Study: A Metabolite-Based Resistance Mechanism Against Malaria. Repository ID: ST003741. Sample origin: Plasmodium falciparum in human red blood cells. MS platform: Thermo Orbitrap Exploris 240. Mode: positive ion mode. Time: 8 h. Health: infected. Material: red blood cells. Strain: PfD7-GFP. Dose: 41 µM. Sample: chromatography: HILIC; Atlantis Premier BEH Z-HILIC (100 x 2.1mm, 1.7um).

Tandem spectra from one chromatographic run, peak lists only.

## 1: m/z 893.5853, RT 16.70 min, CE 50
553.3046/45.8 654.3563/100.0 691.3700/50.3 767.4514/96.4 785.4081/58.8 859.0708/64.4 893.5941/58.1

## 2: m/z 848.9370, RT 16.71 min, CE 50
419.1471/100.0

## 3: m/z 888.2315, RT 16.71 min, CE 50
110.0710/100.0 120.0807/43.4 129.1027/38.8 151.1827/15.1

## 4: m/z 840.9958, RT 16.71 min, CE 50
445.2099/26.0 466.2806/20.8 467.1895/38.7 524.2507/26.4 538.2260/29.6 546.2612/21.4 553.3093/40.5 554.2958/24.7 612.3832/18.5 636.8514/22.4
637.3363/22.9 654.3566/100.0 655.3607/22.3 656.3671/22.8 656.8732/18.4 693.3782/23.9 749.4381/45.9 750.4309/21.3 767.4426/99.9 768.4398/36.0
772.4282/24.5 773.4296/23.3 790.4088/21.4 795.4209/28.4 808.4329/18.5 813.4237/19.2 820.4773/25.2

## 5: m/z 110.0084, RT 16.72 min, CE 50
62.0422/44.1 86.9927/100.0 100.0244/65.4

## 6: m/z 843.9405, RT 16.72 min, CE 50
477.2645/50.4 553.3123/64.5 597.2576/44.0 654.3543/71.9 767.4452/100.0 835.1184/65.8

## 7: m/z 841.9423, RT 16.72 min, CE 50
400.1587/37.4 449.2477/20.8 466.2768/22.1 467.1888/38.1 484.2866/25.8 494.2780/24.1 524.2495/36.1 535.8102/19.5 538.2242/21.9 553.3054/33.9
554.3008/25.5 582.2949/19.8 594.3074/23.9 601.3060/18.8 637.3441/24.2 642.3821/21.7 653.3394/18.8 654.3608/85.5 655.3713/33.7 656.3693/35.7
708.3739/23.2 728.9073/23.2 748.3922/23.0 749.4452/28.2 750.4226/23.4 760.4287/22.2 767.4415/100.0 768.4451/28.6 772.4279/28.7 772.9243/30.5
820.4874/26.2 834.4370/26.3 838.5010/31.6

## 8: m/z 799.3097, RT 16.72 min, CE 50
441.1927/91.3 632.3123/85.0 644.9627/73.3 654.3607/100.0 692.6893/90.7 726.3894/83.2 759.8494/71.0 767.4484/92.9 777.4440/77.8

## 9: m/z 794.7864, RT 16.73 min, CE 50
84.0809/89.3 110.0716/100.0 169.0645/66.4 204.8745/62.8 253.9288/69.0 330.9261/60.6 368.9658/64.7 709.6134/73.9

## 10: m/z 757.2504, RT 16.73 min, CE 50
528.2482/64.8 539.2301/61.8 553.3094/62.5 592.3092/59.7 654.3559/100.0 692.8916/62.8

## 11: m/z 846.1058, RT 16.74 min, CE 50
843.6677/100.0

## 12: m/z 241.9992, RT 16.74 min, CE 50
50.4788/74.8 51.3196/64.6 72.6746/79.2 78.6042/100.0 97.1839/84.5 157.1954/79.5
